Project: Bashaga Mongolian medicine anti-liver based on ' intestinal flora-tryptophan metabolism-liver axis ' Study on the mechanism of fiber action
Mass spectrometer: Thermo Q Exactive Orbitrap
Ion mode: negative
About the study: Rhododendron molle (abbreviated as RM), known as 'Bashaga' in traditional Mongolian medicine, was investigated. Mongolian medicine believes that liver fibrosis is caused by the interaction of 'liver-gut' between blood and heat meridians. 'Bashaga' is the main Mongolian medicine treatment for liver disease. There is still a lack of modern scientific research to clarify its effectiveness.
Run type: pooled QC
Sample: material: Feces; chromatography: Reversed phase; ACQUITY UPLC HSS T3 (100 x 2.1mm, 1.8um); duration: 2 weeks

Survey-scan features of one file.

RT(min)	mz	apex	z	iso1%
1.69	171.9855	2.4e4	-	-
1.72	251.9494	6.8e4	-	-
1.72	270.9160	6.6e4	-	-
1.72	146.9604	6.5e4	-	-
1.72	186.9331	4.9e4	-	-
1.72	215.9363	4.4e4	-	-
1.72	249.8919	3.6e4	-	-
1.72	159.8859	3.0e4	-	-
1.76	268.9199	1.7e5	-	-
1.76	216.8804	9.2e4	-	-
1.76	232.9390	7.6e4	-	-
1.76	198.9359	6.5e4	-	-
1.76	268.5054	6.1e4	-	-
1.76	219.8451	4.7e4	-	-
1.76	226.9089	4.7e4	-	-
1.76	144.9584	4.1e4	-	-
1.76	247.8507	4.0e4	-	-
1.76	291.8839	3.7e4	-	-
1.76	320.8863	3.3e4	-	-
1.76	278.9685	3.0e4	-	-
1.76	207.8318	2.8e4	-	-
1.76	144.9423	2.8e4	-	-
1.76	174.8632	2.8e4	-	-
1.76	233.9567	2.7e4	-	-
1.76	295.8433	2.7e4	-	-
1.76	205.9075	2.6e4	-	-
1.76	341.8363	2.6e4	-	-
1.80	146.9376	4.2e5	-	-
1.80	307.8561	1.5e5	-	-
1.80	163.9279	1.0e5	-	-
1.80	179.9355	1.0e5	-	-
1.80	161.8489	7.0e4	-	-
1.80	205.9150	6.5e4	-	-
1.80	239.9032	5.7e4	-	-
1.80	241.8824	4.9e4	-	-
1.80	244.8968	4.9e4	-	-
1.80	278.8413	4.8e4	-	-
1.80	249.9290	4.7e4	-	-
1.80	214.8920	4.6e4	-	-
1.80	309.8562	4.4e4	-	-
1.80	189.8505	3.9e4	-	-
1.80	180.9181	3.7e4	-	-
1.80	246.8641	3.1e4	-	-
1.80	205.9233	3.1e4	-	-
1.80	263.8768	3.0e4	-	-
1.80	178.8832	2.7e4	-	-
1.80	295.8316	2.7e4	-	-
1.80	152.8941	2.6e4	-	-
1.80	129.8662	2.4e4	-	-
1.80	181.8381	2.4e4	-	-
1.83	133.0132	3.9e5	-	-
1.83	163.8460	6.5e4	-	-
1.83	324.8463	5.9e4	-	-
1.83	188.9122	5.0e4	-	-
1.83	119.9064	4.7e4	-	-
1.83	192.9282	4.6e4	-	-
1.83	241.9112	4.5e4	-	-
1.83	115.0025	4.4e4	-	-
1.83	229.9155	4.1e4	-	-
1.83	327.5608	4.1e4	-	-
1.83	263.8662	3.9e4	-	-
1.83	235.8437	3.7e4	-	-
1.83	258.9019	3.7e4	-	-
1.83	217.8605	3.6e4	-	-
1.83	105.9346	3.4e4	-	-
1.83	175.9679	3.1e4	-	-
1.83	153.0218	2.9e4	-	-
1.83	184.9143	2.6e4	-	-
1.83	114.9504	2.5e4	-	-
1.83	173.8705	2.4e4	-	-
1.87	174.9553	3.0e5	-	-
1.87	125.8721	1.7e5	-	-
1.87	303.0723	1.4e5	1	16
1.87	252.9163	1.3e5	-	-
1.87	173.9254	1.2e5	-	-
1.87	208.9360	6.9e4	-	-
1.87	196.8846	6.8e4	-	-
1.87	253.8428	6.5e4	-	-
1.87	248.9217	5.5e4	-	-
1.87	242.8874	4.9e4	-	-
1.87	317.9370	4.9e4	-	-
1.87	182.9187	4.4e4	-	-
1.87	421.0081	3.9e4	-	-
1.87	116.9313	3.8e4	-	-
1.87	178.9771	3.4e4	-	-
1.87	280.8684	3.4e4	-	-
1.87	233.9305	3.1e4	-	-
1.87	172.8627	2.9e4	-	-
1.87	189.8699	2.7e4	-	-
1.87	251.0050	2.5e4	-	-
1.87	244.8845	2.5e4	-	-
1.87	173.8625	2.4e4	-	-
1.87	303.8868	2.3e4	-	-
1.90	251.8458	3.6e5	-	-
1.90	483.1358	3.2e5	-	-
1.90	161.9127	3.2e5	-	-
1.90	176.8361	2.9e5	-	-
1.90	190.9278	2.9e5	-	-
1.90	216.8533	2.7e5	-	-
1.90	321.0829	2.6e5	1	15
1.90	178.8332	2.6e5	-	-
1.90	205.8392	2.4e5	-	-
1.90	146.9650	2.4e5	-	-
1.90	207.8363	2.2e5	-	-
1.90	276.8678	2.1e5	-	-
1.90	191.9456	1.5e5	-	-
1.90	224.9210	1.4e5	-	-
1.90	157.8621	1.3e5	-	-
1.90	207.9182	1.3e5	-	-
1.90	232.8585	1.3e5	-	-
1.90	259.8777	1.1e5	-	-
1.90	204.8632	1.1e5	-	-
1.90	146.9225	1.1e5	-	-
1.90	203.8553	8.9e4	-	-
1.90	215.8682	8.8e4	-	-
1.90	206.8604	8.6e4	-	-
1.90	159.8592	8.5e4	-	-
1.90	179.8410	8.0e4	-	-
1.90	203.8449	7.9e4	-	-
1.90	278.8649	7.8e4	-	-
1.90	210.0879	7.4e4	-	-
1.90	163.8965	7.4e4	-	-
1.90	104.9268	7.4e4	-	-
1.90	177.8440	7.1e4	-	-
1.90	362.8756	7.0e4	-	-
1.90	209.8334	7.0e4	-	-
1.90	193.8149	6.6e4	-	-
1.90	217.8654	6.3e4	-	-
1.90	162.8926	6.3e4	-	-
1.90	188.8577	6.0e4	-	-
1.90	220.8342	5.7e4	-	-
1.90	205.8525	5.4e4	-	-
1.90	233.8556	5.4e4	-	-
1.90	205.8604	5.0e4	-	-
1.90	159.8930	4.9e4	-	-
1.90	259.8354	4.6e4	-	-
1.90	180.8989	4.2e4	-	-
1.90	233.8795	4.2e4	-	-
1.90	269.9066	4.2e4	-	-
1.90	187.8730	4.0e4	-	-
1.90	261.8749	4.0e4	-	-
1.90	183.9126	4.0e4	-	-
1.90	123.9453	4.0e4	-	-
1.90	384.0787	3.8e4	-	-
1.90	142.8749	3.6e4	-	-
1.90	196.9259	3.6e4	-	-
1.90	228.8208	3.5e4	-	-
1.90	277.9844	3.4e4	-	-
1.90	241.7932	3.3e4	-	-
1.90	297.8273	3.3e4	-	-
1.90	145.9226	3.3e4	-	-
1.90	369.8439	3.3e4	-	-
1.90	326.8466	3.3e4	-	-
1.90	183.8765	3.2e4	-	-
1.90	246.8864	3.1e4	-	-
1.90	164.8946	3.0e4	-	-
1.90	165.8936	2.9e4	-	-
1.90	463.9898	2.9e4	-	-
1.90	171.8654	2.9e4	-	-
1.90	126.0185	2.9e4	-	-
1.90	290.8539	2.8e4	-	-
1.90	200.8805	2.5e4	-	-
1.90	120.8977	2.5e4	-	-
1.90	295.7363	2.5e4	-	-
1.90	144.8719	2.4e4	-	-
1.90	141.9115	2.4e4	-	-
1.90	259.8560	2.4e4	-	-
1.93	122.8930	3.6e5	-	-
1.93	146.0449	2.7e5	-	-
1.93	103.9190	2.3e5	-	-
1.93	213.9162	6.2e4	-	-
1.93	270.9107	5.0e4	-	-
1.93	314.9685	3.9e4	-	-
1.93	162.9129	3.7e4	-	-
1.93	136.9087	3.6e4	-	-
1.93	200.8583	3.3e4	-	-
1.93	251.8221	2.6e4	-	-
1.97	217.0826	1.3e5	-	-
1.97	231.8825	9.5e4	-	-
1.97	245.9709	6.1e4	-	-
1.97	272.9079	4.3e4	-	-
1.97	137.8908	3.3e4	-	-
1.97	297.9297	2.8e4	-	-
2.01	262.0021	2.7e5	-	-
2.01	172.0607	2.6e5	-	-
2.01	322.1145	2.5e5	1	13
2.01	195.9054	2.2e5	-	-
2.01	240.9019	1.4e5	-	-
2.01	225.9263	1.2e5	-	-
2.01	124.8901	1.2e5	-	-
2.01	260.9942	1.0e5	-	-
2.01	278.9922	1.0e5	-	-
2.01	102.9475	9.9e4	-	-
2.01	180.8303	8.8e4	-	-
2.01	297.9826	7.5e4	-	-
2.01	129.9353	6.0e4	-	-
2.01	217.8537	5.2e4	-	-
2.01	315.9217	4.8e4	-	-
2.01	149.9122	4.7e4	-	-
2.01	156.8939	4.7e4	-	-
2.01	116.9318	4.7e4	-	-
2.01	215.9962	4.5e4	-	-
2.01	217.9964	4.4e4	-	-
2.01	264.0024	4.3e4	-	-
2.01	257.8566	4.1e4	-	-
2.01	240.9364	3.9e4	-	-
2.01	304.9842	3.5e4	-	-
2.01	128.0706	3.4e4	-	-
2.01	276.9133	3.3e4	-	-
2.01	205.9354	3.2e4	-	-
2.01	267.9562	3.1e4	-	-
2.01	303.0052	3.0e4	-	-
2.01	206.8240	2.9e4	-	-
2.01	294.9744	2.6e4	-	-
2.04	173.0559	5.1e4	-	-
2.04	182.0452	4.6e4	-	-
2.04	466.0049	3.6e4	-	-
2.04	195.0292	2.7e4	-	-
2.04	155.0089	2.4e4	-	-
2.08	728.2101	1.2e5	-	-
2.08	711.2200	1.0e5	-	-
2.08	418.1204	8.8e4	-	-
2.08	269.8792	7.7e4	-	-
2.08	783.1501	5.6e4	-	-
2.08	289.9371	4.8e4	-	-
2.08	450.0346	4.6e4	-	-
2.08	228.9673	4.0e4	-	-
2.08	323.0286	3.1e4	-	-
2.08	170.0451	3.1e4	-	-
2.08	423.0235	3.0e4	-	-
2.08	250.9980	2.9e4	-	-
2.08	333.0953	2.8e4	-	-
2.08	403.0206	2.6e4	-	-
2.11	188.0017	4.5e5	-	-
2.11	150.0412	4.3e5	-	-
2.11	227.9366	3.9e5	-	-
2.11	101.0232	3.4e5	-	-
2.11	665.2149	3.1e5	1	27
2.11	153.0297	2.6e5	-	-
2.11	139.0503	2.6e5	-	-
2.11	233.9722	2.5e5	-	-
2.11	184.0722	2.4e5	-	-
2.11	231.0985	2.1e5	-	-
2.11	209.0122	2.1e5	-	-
2.11	224.0232	2.0e5	-	-
2.11	459.1360	2.0e5	-	-
2.11	140.0820	1.9e5	-	-
2.11	519.1568	1.7e5	1	19
2.11	476.1260	1.7e5	-	-
2.11	217.1191	1.6e5	-	-
2.11	187.1082	1.6e5	-	-
2.11	473.1517	1.5e5	-	-
2.11	305.1356	1.5e5	-	-
2.11	228.0987	1.5e5	-	-
2.11	603.1780	1.5e5	-	-
2.11	252.0184	1.5e5	-	-
2.11	536.1471	1.4e5	1	24
2.11	244.0462	1.4e5	-	-
2.11	200.9491	1.4e5	-	-
2.11	208.0281	1.4e5	-	-
2.11	244.9393	1.4e5	-	-
2.11	163.0604	1.4e5	-	-
2.11	458.0615	1.2e5	-	-
2.11	305.0813	1.2e5	-	-
2.11	197.0423	1.2e5	-	-
2.11	198.0879	1.2e5	-	-
2.11	291.0838	1.1e5	-	-
2.11	158.0450	1.1e5	-	-
2.11	222.9916	1.1e5	-	-
2.11	204.0872	1.0e5	-	-
2.11	242.0782	9.7e4	-	-
2.11	266.0707	9.3e4	-	-
2.11	371.1199	9.0e4	-	-
2.11	499.0403	9.0e4	-	-
2.11	163.0062	8.9e4	-	-
2.11	281.0881	8.5e4	-	-
2.11	250.0390	8.4e4	-	-
2.11	234.0075	8.4e4	-	-
2.11	125.0233	8.4e4	-	-
2.11	178.0172	8.4e4	-	-
2.11	185.0449	8.4e4	-	-
2.11	462.1106	8.2e4	-	-
2.11	649.1837	8.1e4	-	-
2.11	254.0708	8.0e4	-	-
2.11	165.0219	8.0e4	-	-
2.11	201.0877	7.8e4	-	-
2.11	200.9970	7.5e4	-	-
2.11	721.2046	7.5e4	-	-
2.11	357.0502	7.4e4	-	-
2.11	314.0555	6.7e4	-	-
2.11	285.9425	6.7e4	-	-
2.11	261.9294	6.7e4	-	-
2.11	283.9982	6.7e4	-	-
2.11	174.0764	6.6e4	-	-
2.11	163.0241	6.5e4	-	-
2.11	387.9851	6.4e4	-	-
2.11	267.0182	6.3e4	-	-
2.11	166.9954	6.2e4	-	-
2.11	388.1101	6.0e4	-	-
2.11	238.9764	5.9e4	-	-
2.11	263.0344	5.9e4	-	-
2.11	308.0737	5.9e4	-	-
2.11	220.0726	5.8e4	-	-
2.11	116.0342	5.4e4	-	-
2.11	218.0667	5.4e4	-	-
2.11	306.0498	5.2e4	-	-
2.11	171.0768	5.1e4	-	-
2.11	333.1308	4.9e4	-	-
2.11	591.0871	4.8e4	-	-
2.11	318.1308	4.5e4	-	-
2.11	509.1282	4.5e4	-	-
2.11	261.9417	4.3e4	-	-
2.11	541.1359	4.2e4	-	-
2.11	219.0508	4.2e4	-	-
2.11	294.0291	4.2e4	-	-
2.11	233.0123	4.1e4	-	-
2.11	388.0454	3.7e4	-	-
2.11	621.1881	3.5e4	-	-
2.11	268.0498	3.4e4	-	-
2.11	191.0014	3.4e4	-	-
2.11	124.0063	3.3e4	-	-
2.11	319.1147	3.0e4	-	-
2.11	353.1095	2.8e4	-	-
2.11	237.0073	2.7e4	-	-
2.11	250.0935	2.6e4	-	-
2.11	123.0076	2.6e4	-	-
2.11	223.0821	2.5e4	-	-
2.11	251.0232	2.5e4	-	-
2.15	231.9674	3.9e5	-	-
2.15	149.0446	3.9e5	-	-
2.15	188.9486	2.6e5	-	-
2.15	251.0772	1.9e5	-	-
2.15	232.9754	1.8e5	-	-
2.15	173.9618	1.7e5	-	-
2.15	288.1204	1.6e5	-	-
2.15	155.9510	1.6e5	-	-
2.15	229.9522	1.4e5	-	-
2.15	413.1304	1.3e5	-	-
2.15	187.9411	1.3e5	-	-
2.15	144.9584	1.2e5	-	-
2.15	218.9820	1.2e5	-	-
2.15	262.1297	1.1e5	-	-
2.15	309.0400	1.1e5	-	-
2.15	241.9735	1.1e5	-	-
2.15	199.9777	9.1e4	-	-
2.15	339.0942	8.2e4	-	-
2.15	205.9392	7.8e4	-	-
2.15	563.1831	7.7e4	-	-
2.15	178.9196	7.0e4	-	-
2.15	292.1039	6.7e4	-	-
2.15	172.9463	6.7e4	-	-
2.15	172.0972	6.5e4	-	-
2.15	218.1031	6.4e4	-	-
2.15	385.0378	6.3e4	-	-
2.15	190.9490	6.3e4	-	-
2.15	211.0278	6.3e4	-	-
2.15	346.0558	6.1e4	-	-
2.15	615.1781	5.9e4	-	-
2.15	415.1463	5.7e4	-	-
2.15	189.0398	5.7e4	-	-
2.15	207.9387	5.5e4	-	-
2.15	250.0027	4.8e4	-	-
2.15	119.0338	4.4e4	-	-
2.15	174.0012	4.4e4	-	-
2.15	185.9619	4.1e4	-	-
2.15	266.0342	4.1e4	-	-
2.15	145.0496	3.8e4	-	-
2.15	273.1096	3.7e4	-	-
2.15	391.1016	3.7e4	-	-
2.15	303.1202	3.4e4	-	-
2.15	127.0390	3.1e4	-	-
2.15	263.0775	3.1e4	-	-
2.15	281.1256	3.1e4	-	-
2.15	294.0845	3.0e4	-	-
2.15	299.1364	3.0e4	-	-
2.15	636.2068	2.9e4	-	-
2.15	828.2705	2.6e4	-	-
2.15	349.1256	2.4e4	-	-
2.15	287.1253	2.4e4	-	-
2.15	243.0985	2.3e4	-	-
2.19	171.9461	5.0e5	-	-
2.19	231.9312	3.0e5	-	-
2.19	280.1039	1.6e5	-	-
2.19	205.0284	1.4e5	-	-
2.19	233.9467	1.3e5	-	-
2.19	243.9316	9.0e4	-	-
2.19	190.0714	8.0e4	-	-
2.19	259.8717	6.8e4	-	-
2.19	235.9724	6.5e4	-	-
2.19	361.9949	5.7e4	-	-
2.19	157.0109	5.6e4	-	-
2.19	172.9537	4.3e4	-	-
2.22	148.0428	2.6e5	-	-
2.22	275.1251	2.2e5	-	-
2.22	213.8888	1.0e5	-	-
2.22	273.9663	9.2e4	-	-
2.22	215.8859	6.2e4	-	-
2.22	206.0124	6.2e4	-	-
2.22	310.9645	6.2e4	-	-
2.22	334.0353	5.8e4	-	-
